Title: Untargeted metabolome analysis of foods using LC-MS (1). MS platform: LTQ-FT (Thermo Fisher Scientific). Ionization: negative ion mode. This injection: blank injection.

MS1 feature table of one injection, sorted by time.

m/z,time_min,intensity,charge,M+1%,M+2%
502.213,85.55,7.0e2,-,-,-
690.532,85.61,2.0e3,-,-,-
1381.040,85.61,1.1e3,-,-,-
421.245,85.61,5.6e2,-,-,-
424.958,85.66,8.6e2,-,-,-
394.608,85.66,8.0e2,-,-,-
613.789,85.72,2.0e3,-,-,-
789.153,85.72,1.6e3,-,-,-
552.411,85.72,1.4e3,-,-,-
394.584,85.72,1.0e3,-,-,-
460.346,85.72,8.1e2,-,-,-
690.521,85.77,1.9e3,-,-,-
552.421,85.77,1.3e3,-,-,-
502.205,85.77,8.2e2,-,-,-
408.268,85.83,7.7e2,-,-,-
1348.939,85.94,8.1e2,-,-,-
460.369,85.94,5.7e2,-,-,-
690.527,86.05,1.6e3,-,-,-
613.806,86.05,1.5e3,-,-,-
314.242,86.05,6.9e2,-,-,-
285.207,86.11,8.3e2,-,-,-
299.026,86.11,6.6e2,-,-,-
223.207,86.11,6.3e2,-,-,-
515.150,86.11,6.1e2,-,-,-
371.226,86.16,1.3e3,-,-,-
358.250,86.16,9.9e2,-,-,-
602.089,86.16,7.5e2,-,-,-
552.435,86.16,7.3e2,-,-,-
575.070,86.16,6.4e2,-,-,-
373.045,86.16,6.1e2,-,-,-
357.210,86.16,5.5e2,-,-,-
447.064,86.16,5.2e2,-,-,-
424.947,86.22,8.7e2,-,-,-
394.594,86.22,8.2e2,-,-,-
285.029,86.22,6.4e2,-,-,-
422.266,86.22,5.6e2,-,-,-
552.423,86.28,9.2e2,-,-,-
789.142,86.28,5.5e2,-,-,-
359.262,86.45,1.8e3,-,-,-
394.597,86.45,1.0e3,-,-,-
339.200,86.50,1.7e3,1,25,-
394.583,86.50,9.7e2,-,-,-
613.781,86.56,1.3e3,-,-,-
445.221,86.56,5.4e2,-,-,-
241.181,86.62,8.0e2,-,-,-
1104.803,86.62,7.3e2,-,-,-
327.218,86.62,5.9e2,-,-,-
552.412,86.67,1.4e3,-,-,-
613.827,86.73,8.3e2,-,-,-
285.029,86.79,6.0e2,-,-,-
502.186,86.79,5.3e2,-,-,-
340.240,86.84,7.5e2,-,-,-
267.233,86.84,6.9e2,-,-,-
460.353,86.84,5.7e2,-,-,-
359.262,86.90,1.6e3,1,26,-
329.233,86.90,9.6e2,-,-,-
690.485,86.96,1.2e3,-,-,-
552.391,86.96,8.2e2,-,-,-
424.929,86.96,6.5e2,-,-,-
789.176,87.07,1.1e3,-,-,-
552.435,87.07,9.1e2,-,-,-
519.337,87.07,6.4e2,-,-,-
394.597,87.07,6.1e2,-,-,-
331.249,87.12,1.7e3,-,-,-
383.280,87.12,8.0e2,-,-,-
424.936,87.18,9.5e2,-,-,-
394.590,87.18,8.6e2,-,-,-
1381.018,87.23,9.6e2,-,-,-
424.946,87.23,8.5e2,-,-,-
340.239,87.29,6.4e2,-,-,-
269.212,87.29,6.2e2,-,-,-
355.231,87.29,5.5e2,-,-,-
613.773,87.35,1.3e3,-,-,-
408.269,87.35,7.5e2,-,-,-
920.672,87.40,8.3e2,-,-,-
502.194,87.40,7.1e2,-,-,-
690.525,87.46,1.6e3,-,-,-
345.228,87.46,6.4e2,-,-,-
295.228,87.46,6.0e2,-,-,-
197.191,87.46,5.2e2,-,-,-
424.942,87.51,8.0e2,-,-,-
397.108,87.51,5.8e2,-,-,-
345.247,87.57,5.3e2,-,-,-
359.262,87.62,2.0e3,-,-,-
327.254,87.62,1.3e3,1,29,-
394.578,87.62,7.2e2,-,-,-
690.499,87.68,1.8e3,-,-,-
613.779,87.68,1.7e3,-,-,-
343.267,87.68,1.4e3,-,-,-
789.137,87.68,1.3e3,-,-,-
552.403,87.68,1.2e3,-,-,-
920.654,87.68,8.2e2,-,-,-
424.922,87.68,6.7e2,-,-,-
502.184,87.68,6.2e2,-,-,-
460.338,87.68,6.1e2,-,-,-
394.584,87.74,1.0e3,-,-,-
341.215,87.79,8.0e2,-,-,-
244.200,87.79,7.2e2,-,-,-
475.214,87.85,9.8e2,-,-,-
502.197,87.85,6.7e2,-,-,-
241.181,87.85,5.7e2,-,-,-
552.416,87.91,1.2e3,-,-,-
312.172,87.91,7.2e2,-,-,-
619.462,87.91,5.6e2,-,-,-
331.249,87.96,2.0e3,1,23,-
526.976,87.96,1.4e3,-,-,-
442.974,88.02,1.6e3,-,-,-
789.152,88.02,1.5e3,-,-,-
1380.984,88.02,1.2e3,-,-,-
425.240,88.02,9.3e2,-,-,-
339.200,88.13,1.8e3,-,-,-
343.267,88.13,1.2e3,-,-,-
253.254,88.13,6.7e2,-,-,-
315.254,88.18,1.0e3,-,-,-
408.269,88.18,8.5e2,-,-,-
197.191,88.18,8.3e2,-,-,-
259.192,88.18,6.8e2,-,-,-
359.262,88.24,1.9e3,-,-,-
267.233,88.24,5.3e2,-,-,-
297.244,88.29,1.2e3,-,-,-
789.182,88.35,1.9e3,-,-,-
552.435,88.35,1.7e3,-,-,-
1381.037,88.35,1.4e3,-,-,-
394.598,88.35,1.4e3,-,-,-
1104.836,88.35,1.1e3,-,-,-
920.717,88.35,1.1e3,-,-,-
460.364,88.35,1.0e3,-,-,-
502.214,88.35,9.4e2,-,-,-
854.453,88.35,5.9e2,-,-,-
854.489,88.40,1.9e3,1,43,-
570.199,88.40,1.8e3,-,-,-
804.506,88.40,1.8e3,1,50,-
789.172,88.40,1.8e3,-,-,-
552.427,88.40,1.7e3,-,-,-
394.593,88.40,1.5e3,-,-,-
550.141,88.40,1.4e3,-,-,-
786.445,88.40,1.4e3,1,69,-
460.358,88.40,1.1e3,-,-,-
920.696,88.40,1.1e3,-,-,-
794.477,88.40,1.1e3,1,54,-
502.207,88.40,1.0e3,-,-,-
575.144,88.40,1.0e3,-,-,-
1354.019,88.40,1.0e3,-,-,-
552.138,88.40,8.8e2,-,-,-
479.852,88.40,8.7e2,-,-,-
844.460,88.40,8.7e2,-,-,-
794.442,88.40,7.1e2,-,-,-
560.169,88.40,6.6e2,-,-,-
1118.881,88.40,5.9e2,-,-,-
520.091,88.40,5.9e2,-,-,-
542.204,88.40,5.8e2,-,-,-
750.994,88.40,5.8e2,-,-,-
749.429,88.40,5.3e2,-,-,-
1348.938,88.45,1.0e3,-,-,-
524.193,88.45,9.8e2,-,-,-
832.414,88.45,5.5e2,-,-,-
516.728,88.45,5.5e2,-,-,-
257.212,88.50,1.1e3,-,-,-
340.239,88.50,7.4e2,-,-,-
329.234,88.50,7.2e2,-,-,-
368.292,88.50,6.7e2,-,-,-
789.193,88.55,1.6e3,-,-,-
552.442,88.55,1.4e3,-,-,-
424.956,88.55,1.0e3,-,-,-
394.602,88.55,9.2e2,-,-,-
1104.861,88.55,9.0e2,-,-,-
394.607,88.55,6.8e2,-,-,-
862.408,88.55,5.2e2,-,-,-
613.786,88.60,1.6e3,-,-,-
354.219,88.60,6.1e2,-,-,-
602.170,88.60,5.9e2,-,-,-
570.162,88.66,6.9e2,-,-,-
1088.797,88.66,5.9e2,-,-,-
789.206,88.71,1.8e3,-,-,-
552.451,88.71,1.6e3,-,-,-
424.962,88.71,1.4e3,-,-,-
460.374,88.71,9.7e2,-,-,-
502.223,88.71,8.2e2,-,-,-
480.815,88.71,7.4e2,-,-,-
1110.133,88.71,6.5e2,-,-,-
788.475,88.71,5.5e2,-,-,-
448.541,88.71,5.2e2,-,-,-
380.977,88.76,6.5e2,-,-,-
789.178,88.82,1.8e3,-,-,-
552.429,88.82,1.6e3,-,-,-
424.949,88.82,1.1e3,-,-,-
354.219,88.82,6.0e2,-,-,-
367.195,88.82,5.5e2,-,-,-
439.219,88.87,1.2e3,-,-,-
340.239,88.92,6.4e2,-,-,-
602.171,88.92,6.1e2,-,-,-
804.470,88.92,5.9e2,-,-,-
789.159,88.98,1.7e3,-,-,-
552.418,88.98,1.6e3,-,-,-
424.941,88.98,1.4e3,-,-,-
394.589,88.98,1.4e3,-,-,-
502.200,88.98,9.9e2,-,-,-
1104.809,88.98,9.4e2,-,-,-
855.492,88.98,8.9e2,-,-,-
532.130,88.98,6.1e2,-,-,-
